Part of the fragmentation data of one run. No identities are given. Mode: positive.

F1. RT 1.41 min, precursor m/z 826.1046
188.0715:35 205.0703:7 205.1005:39 206.1053:10 251.0654:7 292.0026:5 375.0107:5 477.9996:8 492.8033:5 578.8455:5 607.6715:4 612.9389:6 621.1598:5 621.9286:6 622.0295:100 623.0226:22 627.0306:6 644.0153:25 660.3949:5 705.3185:6 733.8347:8 808.7993:4

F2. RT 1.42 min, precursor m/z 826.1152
188.0686:15 203.0560:11 205.0978:51 206.0997:12 251.0663:6 343.1920:5 355.9626:8 378.9330:7 431.0325:7 438.9824:5 457.9856:9 477.9954:8 532.8910:7 536.8630:8 539.9970:13 622.0278:100 623.0183:9 623.0466:11 645.0163:6 688.0502:7 692.6827:6 724.4095:7

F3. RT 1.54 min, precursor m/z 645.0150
249.0630:59 348.9183:59 415.0446:57 435.8702:100 475.9835:59 478.8424:70 490.9040:59 510.9402:70 511.9632:70 516.9190:66 546.8774:43 561.8032:59 565.7872:55 604.1194:80 643.2554:57

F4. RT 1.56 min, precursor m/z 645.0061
380.4474:8 392.8166:11 482.8600:12 524.9841:15 538.9407:8 545.7758:19 545.9813:6 581.9072:9 590.0344:7 622.0122:10 645.0094:100

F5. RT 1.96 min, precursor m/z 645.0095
385.9651:8 410.7799:9 440.9067:22 516.9189:9 520.9847:9 522.7302:17 548.4834:13 574.8204:12 610.8170:10 622.7826:11 645.0141:100

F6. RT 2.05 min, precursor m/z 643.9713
132.9857:85 255.7256:100 394.6654:51 395.4853:68 414.8372:66 453.0234:70 468.8493:55 472.8084:47 510.2412:45 536.8760:74 541.9428:55 542.3712:55 543.8512:34 544.0733:51 567.8784:38 575.2142:43 622.8096:40

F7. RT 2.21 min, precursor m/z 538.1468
151.0789:7 151.1013:8 165.0684:16 166.0813:12 168.1126:9 189.0440:10 195.0189:6 198.0578:100 269.0416:7 270.9562:10 296.9784:9 309.0952:8 342.1161:5 352.9033:8 361.9829:5 378.8726:7 447.9226:6 490.9167:9 500.9870:7 538.1451:10

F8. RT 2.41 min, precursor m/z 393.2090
90.0562:13 339.0058:9 393.2088:100

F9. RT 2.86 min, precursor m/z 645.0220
366.8789:27 382.0123:29 410.1292:42 520.8077:34 526.9156:79 538.7583:71 585.0798:26 588.0377:48 645.0238:100

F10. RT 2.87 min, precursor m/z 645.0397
175.0428:73 216.1247:48 276.0380:100 294.9323:52 404.1645:52 409.9099:29 444.9804:46 451.1014:27 471.0151:37 505.1910:44 509.2651:32 545.2103:48 560.9793:44 570.4421:86 572.4669:48 575.6564:25 604.2534:43 605.6022:57 622.0259:59

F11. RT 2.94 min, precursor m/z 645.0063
132.9873:29 200.9509:22 252.1055:24 395.2371:31 432.9757:24 489.9800:21 521.8690:27 523.8168:32 524.7498:19 541.9253:32 585.2142:29 602.8790:100 605.8197:18 642.2239:22

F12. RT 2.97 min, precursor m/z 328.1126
80.9469:10 183.0565:4 205.0150:7 211.1470:6 241.0959:3 254.1099:4 259.9983:9 262.9322:5 265.0811:4 266.0831:8 269.1292:8 284.1387:5 284.9391:5 294.1187:6 296.9474:6 298.0700:4 300.9484:4 309.0674:3 313.0886:9 323.9602:6 328.1139:100

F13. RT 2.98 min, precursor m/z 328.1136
167.1545:5 184.8889:6 192.9952:4 200.9509:7 201.0597:3 227.1159:5 245.0660:5 255.1199:6 260.9083:4 262.9266:4 269.1299:7 270.1465:7 283.1895:6 297.0571:4 305.1987:3 308.2250:2 312.0812:5 314.0827:5 328.1147:100

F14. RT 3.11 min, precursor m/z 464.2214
118.0006:5 177.0105:6 215.0007:7 262.9196:6 270.9778:12 271.1030:6 285.9553:8 288.1598:15 294.1332:5 297.1248:33 298.1168:9 313.1493:7 344.8969:6 351.1273:8 374.8535:7 374.8840:8 382.9737:11 384.9208:10 391.0550:8 402.9078:5 436.9597:7 464.2179:100

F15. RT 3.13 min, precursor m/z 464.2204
135.0009:14 147.0786:15 160.9849:10 161.1331:9 227.1228:10 240.0221:9 251.1789:11 270.9615:13 292.8006:12 296.9187:9 297.1261:38 298.1227:16 319.2441:16 330.8885:11 368.8103:9 412.2774:11 414.9125:9 430.2800:12 444.1523:9 446.2023:9 461.1781:13 464.2191:100

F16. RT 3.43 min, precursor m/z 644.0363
86.0986:51 126.0934:65 198.1579:73 228.8142:69 282.1308:57 315.1343:65 315.9165:53 327.1019:67 352.9099:67 400.0415:67 408.9415:71 418.7864:63 428.3154:75 435.1717:61 464.3394:77 467.5130:80 472.3053:53 472.8913:57 490.9435:69 528.8461:80 554.8694:59 622.0368:100

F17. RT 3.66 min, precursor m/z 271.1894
135.0022:2 153.0910:2 166.8692:3 211.9923:2 221.0262:2 228.9654:1 249.1056:2 250.0039:2 255.1621:5 256.2228:2 264.8542:3 265.0176:1 271.1892:100

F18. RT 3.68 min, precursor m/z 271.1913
83.0207:8 167.9871:4 172.0983:3 195.1391:4 201.0621:4 210.9083:3 248.9982:5 271.1903:100

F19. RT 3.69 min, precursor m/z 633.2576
165.8871:13 190.0788:13 273.2271:13 296.1116:12 299.1366:77 300.1464:25 301.1602:11 302.1357:22 326.1283:14 419.9156:12 428.1551:12 429.1747:29 497.0074:12 497.0754:12 497.9146:12 501.9197:13 507.0374:12 524.7892:13 551.0759:13 560.2310:11 615.2299:16 633.2584:100

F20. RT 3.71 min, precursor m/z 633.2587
162.1821:8 163.0576:10 166.9251:10 229.0954:16 230.1051:11 287.1342:11 299.1406:61 308.1142:10 313.1232:12 315.1375:13 324.8662:8 333.1518:9 334.1903:8 341.2826:8 427.1046:8 453.7462:12 487.1529:11 488.2111:10 510.9347:9 563.6621:10 590.8560:10 633.2603:100

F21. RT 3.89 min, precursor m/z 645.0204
202.0963:46 285.1669:39 299.1438:39 300.2406:47 315.1199:19 350.8415:31 402.7482:18 466.3173:38 468.2877:26 470.2283:26 494.7188:19 525.8887:22 527.7551:18 527.9272:31 528.9814:38 553.6619:25 566.9927:22 581.1375:23 595.1263:21 623.0086:22 643.0087:43 645.0260:100

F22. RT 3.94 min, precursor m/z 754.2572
120.0818:8 240.1315:8 254.0495:7 286.1206:7 299.1416:100 300.1407:11 403.0272:7 438.1163:8 450.1075:27 451.1252:16 452.0972:9 468.1250:25 469.1381:15 506.8215:7 569.3129:9 581.5822:7 584.2590:70 585.2707:54 707.8794:7 732.3916:8 736.1677:7 736.2576:13

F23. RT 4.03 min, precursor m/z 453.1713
137.9779:8 228.1976:6 233.8811:9 254.8441:6 276.8764:11 290.1781:7 320.8919:5 343.9803:4 386.9239:5 400.3716:11 410.9965:4 411.0978:10 415.2529:5 453.1671:100

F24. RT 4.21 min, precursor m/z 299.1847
140.0031:9 205.8058:7 253.1815:11 279.9862:12 280.1976:14 299.1845:100

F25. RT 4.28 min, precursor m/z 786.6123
184.0480:8 184.0737:100 185.0753:10 207.9801:11 328.1966:14 351.1981:8 360.8439:10 412.2115:10 448.2556:10 463.1994:10 469.0276:10 486.6977:11 504.7844:10 505.1676:9 648.8855:9 660.0275:9 666.2053:10 673.5610:8 703.0242:9 709.0692:9 728.0779:8 737.4003:8

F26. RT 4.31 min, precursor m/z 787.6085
184.0742:100 186.0766:6 234.9309:5 264.8852:7 274.0897:5 506.3624:5 527.9053:6 540.8316:6 549.1946:5 588.2432:6 642.7452:7 646.0418:6 650.9924:5 674.8157:8 688.8763:5 701.9853:5 704.9334:5 722.9478:6 746.9991:5 748.0281:6 785.9811:12 787.5994:16

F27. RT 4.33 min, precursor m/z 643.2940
274.1762:89 286.9914:58 316.1711:89 327.8441:67 375.3274:50 400.0609:53 419.3364:86 468.3132:53 538.6826:81 552.9863:58 557.7665:86 558.0107:50 563.1046:86 571.8461:64 584.7465:67 589.0911:100 602.0101:83 625.0332:92 641.2561:56

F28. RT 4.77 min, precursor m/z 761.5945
184.0759:100 185.0809:3 186.0826:3 274.0981:6 368.1565:6 399.0641:5 410.7449:3 433.2322:4 438.1557:4 441.7155:4 469.0847:5 576.1530:4 630.8717:6 659.1520:4 662.8548:5 682.9231:4 733.8325:3 733.9973:3 740.4612:4 757.6072:4 758.5647:5 761.5928:14

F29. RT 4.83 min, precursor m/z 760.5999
184.0741:100 185.0798:22 276.2065:5 307.0857:6 341.2106:4 366.2014:4 370.0008:5 429.2817:3 433.0416:3 461.3418:7 496.3544:7 530.2034:3 559.2441:4 581.6584:3 600.6214:3 626.6030:4 692.6308:3 694.4000:3 743.4288:5 756.8265:3 758.5669:3

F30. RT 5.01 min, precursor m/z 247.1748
107.9659:9 109.1040:8 124.0876:100 125.0910:8 155.0582:8 165.1145:6 185.1401:11 189.1124:7 196.0143:11 203.0582:12 206.1393:17 212.1374:7 212.1478:10 216.1217:14 217.8947:9 235.8966:14 247.1725:23

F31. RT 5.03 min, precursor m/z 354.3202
77.0051:23 86.0631:16 90.9778:12 113.0783:18 117.0720:21 131.0873:22 131.9688:12 146.1043:12 147.0823:24 181.1959:12 213.0426:10 271.2474:12 295.2825:21 310.8525:12 313.2950:89 314.2928:18 331.3059:100 331.6627:10 332.3046:40 333.8333:10 349.2858:16 354.3204:56

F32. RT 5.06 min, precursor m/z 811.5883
146.9848:9 184.0740:100 185.0859:12 338.2098:9 425.2249:7 444.7257:8 561.6351:7 563.8487:8 604.5538:10 625.4966:12 713.9216:8 718.5352:7 742.5671:8 749.5268:23 750.4998:8 750.5591:8 752.5210:7 764.0126:9 808.5746:67 809.3940:7 809.5771:40 811.5807:11

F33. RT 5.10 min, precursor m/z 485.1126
93.0705:8 97.1044:9 153.1310:15 169.1662:8 171.1414:12 172.9921:9 184.8913:15 231.1015:9 235.0956:9 277.2232:7 279.2310:6 281.2526:12 300.2654:8 317.2111:9 348.8044:7 383.3177:8 401.1029:9 402.2181:7 429.9848:8 456.1887:7 483.3108:9 485.1186:100

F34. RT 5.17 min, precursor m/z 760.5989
104.1073:2 105.9446:2 125.0016:2 184.0748:100 185.0806:5 504.3588:2 760.5875:44

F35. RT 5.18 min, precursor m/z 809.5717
123.0468:4 165.0287:4 184.0741:100 185.0766:5 192.9843:3 243.1456:3 439.9920:5 465.2476:5 476.7834:4 506.3730:5 545.2923:4 603.5238:9 605.5333:3 625.5150:4 626.5353:7 628.5409:4 695.6948:4 728.8835:4 749.5029:20 750.4937:9 750.6558:5 751.5034:3

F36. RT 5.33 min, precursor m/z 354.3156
75.0265:26 77.0059:27 85.0487:10 97.0993:10 103.0617:11 104.0547:11 107.0513:13 111.0630:10 117.0758:34 118.0782:10 121.0613:11 131.0889:21 133.0843:12 145.1038:13 152.1150:10 155.1820:12 269.2259:11 313.2979:62 314.3022:11 331.3022:100 332.3040:22 336.3306:10

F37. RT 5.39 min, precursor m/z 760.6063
184.0451:4 184.0753:100 184.8912:2 185.0754:11 344.0247:3 691.1095:3 757.4965:2 758.5684:4

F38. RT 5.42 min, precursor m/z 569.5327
81.0719:9 181.0312:5 185.8869:6 190.9022:6 213.1660:5 239.2337:6 271.1607:5 276.2023:6 283.2875:7 296.8958:10 301.0869:8 317.2425:7 319.2466:7 370.2674:6 401.1829:5 421.2097:5 491.2646:5 526.3075:6 549.7978:5 553.5167:5 566.5671:8 569.5342:100

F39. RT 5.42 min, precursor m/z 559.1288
96.9184:7 195.0998:14 210.1243:9 267.0230:8 278.2111:8 281.0498:9 301.2144:27 302.2166:14 341.1686:7 355.0705:8 357.2327:10 384.3218:7 435.7872:14 446.7205:7 452.2788:8 510.3071:9 515.3036:7 519.0133:12 521.2572:10 556.5197:9 557.3910:9 559.1349:100

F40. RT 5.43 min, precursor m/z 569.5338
90.9791:1 117.0391:1 141.1061:1 184.8846:1 213.1125:1 278.1582:1 301.2106:1 311.2963:1 313.3015:1 314.1674:1 315.2985:1 317.2536:1 321.1695:1 328.3394:1 332.3027:1 426.2758:1 465.2655:1 551.5257:6 552.5198:3 566.4268:1 567.3511:1 569.5325:100

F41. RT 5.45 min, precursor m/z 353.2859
90.9787:10 95.0153:10 97.1010:19 116.0680:12 121.0683:10 122.0164:13 147.0839:11 162.9092:10 237.1850:10 264.9502:12 295.1768:10 295.2914:10 308.1608:10 313.1676:19 313.2924:31 331.1853:10 331.3053:53 347.1947:11 349.1856:16 351.2246:11 351.3101:12 353.2875:100

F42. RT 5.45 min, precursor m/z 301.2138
80.9513:5 103.0761:7 109.1033:7 111.1168:6 143.0241:8 189.1675:5 257.2477:5 258.2558:18 259.2545:4 276.2714:10 299.1840:4 299.3439:3 301.2151:100

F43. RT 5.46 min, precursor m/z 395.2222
156.9857:21 173.0048:17 174.9871:20 176.9812:15 184.9863:26 187.0258:17 189.0042:19 199.0016:26 209.0836:15 227.0638:15 297.1278:20 313.1706:41 314.1761:26 331.1860:31 332.1831:16 349.1922:100 350.1932:16 354.1831:15 367.1985:92 368.2045:20 369.1957:31 372.1935:21

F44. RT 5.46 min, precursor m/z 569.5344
155.8613:2 196.9717:2 211.1649:2 273.1049:3 310.3193:2 311.3174:3 317.2574:2 318.2613:2 331.1565:3 332.2956:2 364.9019:3 377.3435:2 383.2095:2 402.1487:2 499.2874:2 518.1388:2 548.1661:2 551.5132:4 552.5218:2 566.3428:2 566.5773:5 569.5323:100

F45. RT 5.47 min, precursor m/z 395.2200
154.0201:12 170.9957:15 172.9953:23 177.0065:15 185.0103:12 189.0086:13 199.0021:19 313.1691:60 331.1804:73 332.1763:12 333.1752:19 349.1919:100 350.2007:13 351.1948:33 354.2821:14 356.2027:13 367.2048:61 368.2014:22 369.2017:34 372.2094:28 374.1961:12 395.2185:16

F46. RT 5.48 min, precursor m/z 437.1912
156.9773:10 193.0186:30 194.0038:11 273.2018:12 301.2203:12 305.0851:11 305.1405:38 306.1420:12 311.1384:11 313.1683:20 313.2029:12 323.1486:9 331.1791:22 333.1750:11 349.1931:25 350.1929:13 369.2050:10 372.2182:9 377.2705:10 396.9865:12 397.2272:9 437.1964:100

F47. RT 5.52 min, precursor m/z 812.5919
120.0419:3 146.9825:10 184.0742:100 185.0761:12 186.0716:3 212.0902:4 424.0959:4 437.4015:3 486.2215:3 524.3214:3 603.5441:3 604.5372:9 607.2842:5 625.5243:9 647.5388:3 749.4999:13 750.5166:10 751.5313:3 808.5790:56 809.5840:39 810.5939:34 810.6507:11

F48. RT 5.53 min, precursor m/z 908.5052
188.9924:12 203.1836:10 242.9197:9 305.9823:100 306.9798:13 307.9907:20 403.7312:10 437.1943:10 591.2741:11 603.5500:31 629.4751:15 661.6083:11 737.0344:13 763.4869:14 766.4219:14 782.5746:14 786.6762:12 860.9082:10 864.9071:19 905.5471:9 906.5026:11 908.5003:75

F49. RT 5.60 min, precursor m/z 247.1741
124.0879:100 165.1134:13 189.1120:5 190.0093:6 203.1799:8 222.8711:7 228.1009:5 235.8995:4 243.8719:5

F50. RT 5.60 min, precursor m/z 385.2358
85.1027:8 125.9906:9 154.9989:6 169.0942:9 199.1129:7 247.1672:4 300.1567:6 319.1208:7 325.1660:6 338.3411:6 357.8180:10 369.6653:12 379.9291:5 383.1789:10 383.2787:5 383.3241:5 385.2411:100

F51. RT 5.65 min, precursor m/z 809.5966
114.9618:4 146.9831:13 184.0745:100 185.0736:5 258.0129:3 263.2399:4 267.1596:4 455.3701:4 475.6731:3 530.4950:3 536.7176:3 572.5411:4 603.5257:20 604.5473:4 616.1175:4 625.5184:36 626.5189:12 627.5222:5 735.0201:4 749.5089:22 750.5110:12 789.1854:4

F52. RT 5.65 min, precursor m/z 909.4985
191.8857:9 192.8790:15 242.0573:17 263.9927:16 273.1523:13 283.0199:14 305.9821:100 306.9844:21 354.9730:9 371.8999:13 434.3009:15 471.1794:18 519.1471:15 532.3788:9 596.9685:10 608.2297:10 610.5781:10 622.0268:14 634.5550:13 647.5475:14 697.4020:10 809.3338:12

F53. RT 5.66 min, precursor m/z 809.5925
86.0971:4 146.9845:12 184.0751:100 184.8877:5 186.0741:4 187.9979:4 190.9091:5 208.8994:5 413.1826:5 481.2828:4 547.4733:4 603.5300:7 604.5380:4 604.6349:4 625.5209:36 626.5193:11 627.5237:6 628.5233:4 647.5452:4 749.5076:36 750.5082:10 809.5864:87

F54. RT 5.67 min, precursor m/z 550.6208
80.9490:7 155.1816:10 184.8919:7 262.1330:9 298.3489:7 306.1454:9 322.8073:5 327.2045:5 361.7208:7 369.1373:8 431.3321:10 466.6740:7 509.0231:6 530.3172:4 548.4464:10 549.0656:5 550.6284:100

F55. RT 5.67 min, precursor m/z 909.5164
124.0887:9 195.0660:11 200.9973:12 204.0857:13 247.1689:38 305.9812:100 306.9826:24 325.8312:8 331.1905:14 489.3226:10 567.6439:11 602.3353:9 603.5174:11 629.5488:9 640.6254:10 647.5805:18 648.5555:10 747.1582:10 837.5859:10 906.3790:13 906.5051:10 909.5167:23

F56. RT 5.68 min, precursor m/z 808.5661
146.9843:31 184.0746:100 185.0765:33 213.9796:8 255.1198:10 262.2574:8 285.0677:8 285.8193:8 462.6772:8 476.7272:9 524.3640:8 569.1152:7 597.0990:8 603.5350:29 625.5190:45 626.5261:21 647.5480:7 720.0155:7 722.3014:8 749.5124:66 750.5135:43 807.0363:10

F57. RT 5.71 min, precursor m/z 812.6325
146.9829:4 184.0750:100 185.0777:5 343.2802:3 381.2984:3 475.1911:3 502.3345:4 603.5327:7 625.2349:3 625.4189:3 625.4516:3 625.5218:11 626.5215:9 646.4471:3 647.5524:11 749.5044:7 750.5201:6 808.5006:4 808.5900:31 809.5823:26 810.5961:23 810.6696:5

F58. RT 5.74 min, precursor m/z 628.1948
121.0155:12 149.0465:22 192.0050:13 223.0674:100 224.0644:16 225.0486:29 266.9979:36 281.0502:28 283.0568:22 285.0166:13 288.8884:13 309.1344:12 355.0727:98 356.0720:53 357.0679:33 358.0680:15 371.1021:97 372.1090:32 373.0996:22 430.0893:39 445.1215:50 625.0465:24

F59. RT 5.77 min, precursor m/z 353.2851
77.0035:9 89.0423:8 93.0383:12 98.8991:12 130.1081:8 158.9593:8 181.9109:9 197.0854:10 201.1705:9 263.1263:12 265.1504:11 295.3085:10 297.1244:11 305.9733:11 313.2926:13 330.8310:8 330.8787:9 331.3063:36 331.8320:9 349.3222:8 351.2543:14 353.2816:100

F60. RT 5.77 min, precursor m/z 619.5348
82.9473:4 194.0929:4 242.9265:4 243.1311:4 269.9365:4 290.9272:16 291.9379:4 315.1450:4 351.9574:6 393.9761:7 395.9642:4 413.9817:3 455.9840:11 475.9925:10 477.9892:11 540.0048:47 541.0255:6 558.0126:14 616.5284:4 616.5836:13 617.4729:6 619.5389:100

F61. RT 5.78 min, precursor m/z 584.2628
227.1182:2 286.1328:19 287.1352:4 297.1230:3 299.1407:100 300.1432:20 301.1472:2 584.2631:39

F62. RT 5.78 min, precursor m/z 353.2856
83.0831:7 93.0705:6 123.0867:9 124.0886:8 193.1170:6 197.0820:5 291.1522:4 295.2820:12 313.1685:7 326.2694:4 331.2987:7 338.3330:5 350.3129:6 353.2852:100

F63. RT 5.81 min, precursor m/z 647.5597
121.0171:2 161.0728:1 243.8539:1 255.1136:1 292.0935:1 299.1496:3 300.1392:1 313.1399:1 317.1194:1 340.1458:1 371.0258:1 374.3034:1 392.3049:2 402.3293:1 461.9960:2 549.1976:1 598.2341:1 627.2592:1 644.5842:1 645.5204:1 645.5832:2 647.5575:100

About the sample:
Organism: Homo sapiens
Instrument: maXis
Preparation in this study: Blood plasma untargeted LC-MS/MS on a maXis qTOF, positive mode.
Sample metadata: clinical group: after antibiotics; treatment: probe drugs (omeprazole, dextromethorphan, caffeine, midazolam); time: 240 min after dosing; method: LC-MS/MS positive mode maXis; material: blood plasma
Project: INN - Drug Metabolism Blood
Keywords: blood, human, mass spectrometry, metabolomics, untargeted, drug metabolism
